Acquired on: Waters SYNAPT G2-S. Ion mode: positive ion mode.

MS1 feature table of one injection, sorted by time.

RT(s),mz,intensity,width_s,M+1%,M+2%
58,633.112,2.3e2,15,-,-
58,664.455,1.8e2,16,-,-
58,102.968,1.8e2,42,-,-
59,327.199,5.2e2,4,-,-
59,408.363,2.8e2,19,-,-
59,242.283,2.8e2,40,-,-
60,282.050,2.8e2,65,-,-
60,392.245,2.0e2,6,-,-
60,332.301,1.8e2,8,-,-
60,402.097,1.7e2,17,-,-
61,111.091,3.5e2,13,-,-
61,368.424,3.4e2,7,-,-
61,503.329,2.1e2,11,-,-
62,341.014,4.6e2,12,-,-
62,360.334,2.1e2,20,-,-
63,763.213,4.7e2,9,-,-
63,240.865,2.6e2,3,-,-
63,240.231,2.5e2,43,-,-
63,165.112,2.4e2,41,-,-
63,101.950,2.2e2,6,-,-
64,258.278,5.2e2,15,-,-
64,614.183,3.1e2,18,-,-
64,787.227,2.1e2,17,69,-
64,528.503,1.8e2,6,-,-
65,375.211,2.9e2,23,-,-
65,403.412,2.2e2,43,-,-
65,327.376,2.0e2,10,-,-
65,149.082,1.9e2,9,-,-
67,783.148,4.6e2,10,-,-
67,389.399,3.8e2,9,-,-
67,529.515,2.6e2,17,-,-
68,522.601,1.9e2,7,-,-
69,175.033,4.2e2,4,-,-
69,488.509,3.9e2,23,-,-
69,375.097,2.7e2,13,-,-
69,168.066,2.0e2,15,-,-
70,502.495,3.0e2,10,-,-
70,552.632,2.9e2,20,-,-
70,613.385,2.6e2,7,-,-
70,357.063,2.5e2,9,-,-
70,344.984,2.5e2,12,-,-
70,361.072,1.7e2,10,-,-
71,528.511,5.2e2,30,-,-
71,191.007,2.0e2,4,-,-
72,571.597,2.9e2,19,-,-
72,365.157,2.8e2,17,-,-
72,332.353,2.2e2,13,-,-
72,283.046,2.2e2,9,-,-
73,408.359,2.2e2,24,-,-
73,360.389,2.1e2,13,-,-
74,357.068,2.3e2,12,-,-
74,332.948,2.0e2,12,-,-
74,359.124,2.0e2,8,-,-
76,360.954,2.9e2,6,-,-
76,663.451,2.1e2,34,-,-
76,365.150,1.8e2,12,-,-
77,182.190,4.6e2,19,-,-
77,836.218,3.4e2,5,-,-
77,326.965,2.5e2,40,-,-
77,519.137,1.8e2,34,-,-
78,707.117,5.2e2,8,-,-
78,516.542,4.7e2,8,-,-
78,209.175,3.0e2,13,-,-
78,207.032,2.7e2,12,-,-
78,174.089,2.1e2,20,-,-
78,489.052,2.0e2,8,-,-
78,504.108,2.0e2,13,-,-
78,430.440,1.7e2,10,-,-
79,474.463,3.6e2,17,-,-
79,356.067,3.6e2,7,-,-
79,803.245,2.8e2,4,-,-
79,637.301,2.5e2,101,-,-
79,530.533,2.2e2,8,-,-
79,373.182,1.8e2,13,-,-
80,500.478,3.9e2,25,-,-
80,542.557,3.5e2,10,-,-
80,539.158,3.2e2,23,-,-
80,178.133,2.1e2,9,-,-
80,403.414,1.9e2,10,-,-
80,269.021,1.7e2,24,-,-
81,221.084,2.3e2,32,-,-
81,144.031,1.9e2,11,-,-
83,614.175,3.3e2,15,-,-
83,440.175,2.9e2,12,-,-
83,472.452,2.9e2,12,-,-
83,286.310,2.6e2,11,-,-
83,633.109,2.5e2,18,-,-
83,247.167,1.7e2,9,-,-
84,837.191,5.3e2,4,-,-
84,838.191,5.0e2,7,-,-
84,143.029,4.8e2,13,-,-
84,839.190,4.3e2,7,-,-
84,375.098,4.3e2,6,-,-
84,111.091,4.1e2,24,-,-
84,407.181,2.2e2,16,-,-
84,402.096,2.2e2,12,-,-
84,591.381,1.9e2,9,-,-
84,188.175,1.9e2,37,-,-
85,114.893,5.3e2,32,-,-
85,530.526,5.3e2,8,-,-
85,281.088,5.0e2,6,-,-
85,538.164,4.7e2,11,-,-
85,709.117,4.3e2,6,-,-
85,159.017,3.2e2,9,-,-
85,429.237,3.1e2,10,-,-
85,321.132,2.7e2,8,-,-
85,134.962,2.7e2,6,-,-
85,488.512,2.3e2,7,-,-
85,341.020,2.2e2,7,-,-
86,332.989,2.3e2,9,-,-
87,614.180,3.3e2,24,-,-
87,332.306,2.6e2,8,-,-
88,631.111,4.4e2,21,-,-
88,104.992,2.9e2,6,-,-
88,571.590,2.0e2,10,-,-
88,136.939,1.8e2,7,-,-
88,523.597,1.8e2,16,-,-
89,280.095,2.4e2,12,-,-
89,269.020,1.8e2,11,-,-
89,401.265,1.8e2,12,-,-
90,782.137,4.9e2,5,-,-
90,801.228,3.6e2,12,-,-
90,502.495,3.3e2,19,-,-
90,266.997,1.8e2,4,-,-
91,368.422,3.1e2,36,-,-
91,144.927,2.7e2,51,-,-
92,637.464,3.1e2,21,-,-
92,365.155,2.4e2,14,-,-
92,165.113,2.3e2,31,-,-
92,531.530,2.0e2,39,-,-
92,187.126,1.9e2,24,-,-
93,785.234,4.2e2,15,-,-
93,158.012,3.6e2,35,-,-
93,142.035,2.7e2,27,-,-
93,345.148,2.6e2,6,-,-
93,356.066,2.6e2,8,-,-
93,727.224,2.0e2,11,-,-
93,344.984,2.0e2,8,-,-
93,387.132,1.7e2,9,-,-
93,764.212,1.7e2,6,-,-
94,401.215,4.0e2,12,-,-
94,212.239,3.5e2,8,-,-
95,786.221,2.0e2,15,-,-
95,125.107,1.7e2,8,-,-
96,472.448,3.8e2,37,-,-
96,409.182,3.5e2,24,-,-
96,837.233,3.4e2,6,37,-
96,199.180,2.7e2,38,-,-
96,170.129,2.6e2,6,-,-
96,632.117,2.4e2,20,-,-
96,373.119,2.1e2,14,-,-
96,591.389,2.0e2,8,-,-
96,188.175,1.8e2,12,-,-
97,136.940,2.8e2,25,-,-
97,528.517,2.5e2,8,-,-
97,663.446,2.4e2,14,-,-
97,787.230,2.2e2,13,-,-
97,784.139,1.8e2,20,-,-
97,209.200,1.7e2,12,-,-
99,332.960,2.0e2,14,-,-
99,233.078,1.9e2,17,-,-
99,453.208,1.9e2,13,-,-
99,169.965,1.7e2,10,-,-
100,571.598,3.4e2,14,-,-
100,542.561,3.3e2,7,-,-
100,306.303,2.8e2,14,-,-
100,209.172,2.8e2,7,-,-
100,207.032,2.5e2,34,-,-
101,360.337,2.4e2,9,-,-
101,375.212,2.4e2,36,-,-
101,710.202,1.8e2,17,-,-
101,195.184,1.8e2,26,-,-
102,212.236,4.3e2,14,-,-
102,803.239,2.8e2,18,-,-
102,440.171,2.3e2,8,-,-
103,725.225,2.6e2,20,-,-
103,139.123,2.1e2,71,-,-
103,389.094,2.1e2,16,-,-
103,129.102,2.0e2,17,-,-
104,181.169,3.5e2,11,-,-
104,503.107,3.0e2,5,-,-
104,136.060,1.7e2,8,-,-
104,703.502,1.7e2,5,-,-
105,613.189,3.9e2,7,-,-
105,552.630,2.3e2,18,-,-
105,403.410,2.0e2,24,-,-
105,489.315,1.7e2,31,-,-
106,659.473,2.3e2,20,-,-
106,374.375,2.2e2,15,-,-
107,418.241,3.8e2,15,28,-
107,376.354,3.5e2,8,-,-
107,542.567,2.8e2,5,-,-
107,786.231,2.7e2,27,-,-
107,281.088,2.2e2,4,-,-
107,539.157,2.2e2,28,-,-
107,360.954,2.1e2,18,-,-
107,392.245,1.8e2,14,-,-
108,342.016,3.1e2,33,-,-
108,658.506,2.9e2,7,-,-
108,503.332,2.3e2,21,-,-
108,371.062,2.2e2,6,-,-
109,133.063,4.5e2,12,-,-
109,708.122,4.3e2,20,-,-
109,689.196,3.6e2,50,-,-
109,178.872,2.4e2,16,-,-
110,332.352,2.4e2,15,-,-
111,327.379,3.2e2,6,-,-
111,503.103,2.9e2,12,-,-
111,269.020,2.3e2,16,-,-
111,787.223,1.8e2,17,-,-
111,570.455,1.7e2,6,-,-
112,500.480,3.9e2,10,-,-
112,528.502,2.0e2,12,-,-
112,528.516,1.9e2,10,-,-
112,332.359,1.9e2,13,-,-
113,538.159,5.0e2,32,-,-
113,368.423,3.5e2,9,-,-
113,356.067,3.4e2,16,-,-
113,779.130,2.6e2,10,-,-
113,430.439,2.5e2,29,-,-
113,149.024,2.5e2,9,-,-
113,502.499,2.1e2,13,-,-
115,418.246,2.1e2,8,-,-
115,270.316,1.7e2,17,-,-
116,785.228,4.3e2,10,-,-
116,408.363,3.0e2,9,-,-
116,209.152,2.6e2,15,-,-
116,150.054,2.5e2,7,-,-
116,278.953,1.9e2,27,-,-
117,632.111,3.3e2,11,-,-
117,631.109,3.2e2,14,-,-
117,488.502,2.9e2,13,-,-
118,422.469,4.7e2,19,-,-
118,539.162,2.2e2,20,-,-
119,136.061,4.5e2,4,-,-
119,400.983,2.7e2,6,-,-
119,615.406,1.8e2,16,-,-
120,332.306,3.9e2,8,-,-
120,183.113,1.7e2,7,-,-
121,542.562,3.2e2,20,-,-
121,332.994,1.7e2,24,-,-
121,310.199,1.7e2,4,-,-
122,112.111,2.4e2,5,-,-
122,360.958,2.4e2,13,-,-
122,523.596,2.3e2,6,-,-
122,659.480,2.2e2,7,-,-
122,837.240,2.1e2,14,-,-
122,333.048,1.8e2,18,-,-
123,389.095,2.5e2,10,-,-
123,416.035,2.4e2,34,-,-
123,129.102,2.1e2,25,-,-
123,333.040,2.1e2,23,-,-
123,403.412,2.1e2,10,-,-
123,402.097,2.0e2,22,-,-
124,429.086,3.9e2,23,-,-
124,321.130,3.0e2,72,-,-
124,783.149,2.8e2,16,-,-
124,282.050,2.4e2,19,-,-
124,531.528,2.3e2,33,-,-
125,312.360,2.9e2,42,-,-
125,365.154,2.7e2,13,-,-
125,389.389,2.5e2,6,-,-
125,333.032,2.4e2,15,-,-
125,310.201,2.1e2,9,-,-
125,429.239,2.1e2,9,-,-
125,430.085,1.8e2,11,-,-
126,538.164,4.6e2,17,-,-
126,503.105,3.0e2,10,-,-
126,230.141,2.1e2,11,-,-
126,392.242,1.8e2,25,-,-
127,262.980,3.6e2,4,-,-
127,332.963,2.8e2,6,-,-
127,725.224,2.4e2,22,-,-
127,681.491,2.0e2,22,-,-
127,726.225,1.8e2,12,-,-
128,631.113,2.6e2,10,-,-
128,332.357,2.4e2,6,-,-
128,242.284,2.3e2,8,-,-
128,519.133,1.9e2,30,-,-
128,333.013,1.7e2,17,-,-
129,488.508,3.8e2,34,-,-
129,547.357,2.9e2,15,-,-
129,360.954,2.9e2,10,-,-
129,523.596,2.3e2,16,-,-
131,360.956,3.5e2,23,-,-
132,707.117,4.4e2,15,-,-
132,212.239,2.0e2,7,-,-
133,708.125,4.2e2,45,-,-
133,504.102,1.9e2,12,-,-
133,409.363,1.7e2,11,-,-
134,394.443,2.8e2,10,-,-
134,786.223,1.8e2,38,-,-
135,283.978,5.1e2,4,-,-
135,159.007,4.9e2,29,-,-
135,214.253,2.8e2,6,-,-
135,268.004,2.7e2,4,-,-
135,787.226,2.2e2,21,-,-
135,679.433,2.2e2,11,-,-
135,256.960,1.9e2,8,-,-
136,522.599,2.2e2,9,-,-
137,268.034,3.0e2,4,-,-
137,526.428,2.0e2,37,-,-
138,529.513,1.9e2,41,-,-
138,615.452,1.8e2,32,-,-
139,401.219,4.6e2,8,-,-
139,786.233,2.4e2,16,-,-
140,218.075,5.2e2,5,-,-
140,403.410,2.8e2,6,-,-
140,332.357,2.7e2,13,-,-
140,637.966,1.8e2,14,-,-
140,286.311,1.7e2,10,-,-
141,357.068,2.2e2,31,-,-
141,242.282,1.9e2,13,-,-
141,459.308,1.8e2,12,-,-
142,474.463,3.6e2,15,-,-
142,305.156,2.0e2,38,-,-
144,266.998,2.6e2,48,-,-
144,725.220,1.9e2,25,-,-
145,131.048,3.8e2,5,-,-
146,281.093,2.2e2,16,-,-
146,763.227,1.8e2,19,-,-
147,552.630,3.3e2,18,-,-
147,374.377,2.3e2,45,-,-
147,375.211,1.9e2,31,-,-
148,530.518,3.4e2,13,-,-
148,394.438,3.1e2,25,-,-
148,571.600,2.9e2,8,-,-
148,659.476,2.5e2,17,-,-
148,230.142,2.1e2,9,-,-
148,419.241,2.0e2,9,-,-
148,373.184,1.9e2,27,-,-
149,332.302,2.7e2,7,-,-
149,429.238,2.3e2,14,-,-
149,725.519,1.8e2,12,-,-
150,522.595,4.7e2,13,-,-
150,194.153,4.4e2,57,-,-
150,332.949,1.8e2,5,-,-
151,780.135,4.6e2,16,-,-
151,199.181,2.2e2,20,-,-
151,346.346,2.0e2,16,-,-
151,310.197,1.9e2,16,-,-
152,528.510,5.1e2,114,-,-
152,112.895,5.0e2,18,-,-
152,460.479,4.8e2,15,-,-
152,342.016,2.2e2,10,-,-
152,136.940,2.2e2,12,-,-
152,401.264,1.9e2,8,-,-
153,401.215,4.2e2,23,-,-
153,408.359,3.4e2,5,-,-
153,359.239,2.4e2,18,-,-
154,530.525,3.8e2,32,-,-
154,762.227,3.7e2,11,-,-
154,348.324,3.4e2,49,-,-
154,542.563,3.3e2,19,-,-
154,281.088,3.3e2,10,-,-
154,614.181,2.6e2,6,-,-
154,360.386,2.1e2,16,-,-
154,361.022,2.0e2,10,-,-
156,368.425,3.1e2,6,-,-
156,242.282,3.1e2,8,-,-
156,502.496,3.0e2,8,-,-
156,221.083,2.6e2,10,-,-
156,344.982,1.8e2,38,-,-
157,312.364,2.5e2,15,-,-
157,547.358,2.0e2,17,-,-
157,504.102,1.8e2,10,-,-
158,312.359,3.4e2,15,-,-
158,803.243,2.9e2,32,-,-
158,332.909,2.5e2,11,-,-
158,149.024,2.3e2,29,-,-
158,361.065,2.2e2,15,-,-
158,326.966,1.8e2,11,-,-
159,409.180,2.6e2,23,-,-
160,408.362,2.9e2,7,-,-
160,181.034,2.6e2,6,-,-
160,261.131,2.3e2,26,-,-
160,159.017,2.3e2,6,-,-
160,416.037,1.9e2,13,-,-
160,423.473,1.9e2,35,-,-
161,236.960,4.2e2,4,-,-
161,783.142,4.0e2,38,-,-
161,209.154,3.3e2,15,-,-
161,787.232,2.6e2,8,-,-
161,375.097,2.4e2,9,-,-
161,332.969,2.0e2,27,-,-
161,635.410,1.9e2,39,-,-
161,214.251,1.8e2,25,-,-
162,529.513,2.6e2,12,-,-
162,230.139,2.5e2,11,-,-
162,786.233,2.2e2,10,-,-
162,332.928,1.7e2,12,-,-
163,129.101,1.9e2,15,-,-
163,429.092,1.7e2,12,-,-
164,356.066,2.6e2,17,-,-
165,118.065,3.6e2,4,-,-
165,639.279,2.2e2,11,-,-
166,282.048,2.6e2,9,-,-
166,445.287,1.7e2,6,-,-
168,365.157,2.6e2,25,-,-
168,523.598,1.8e2,43,-,-
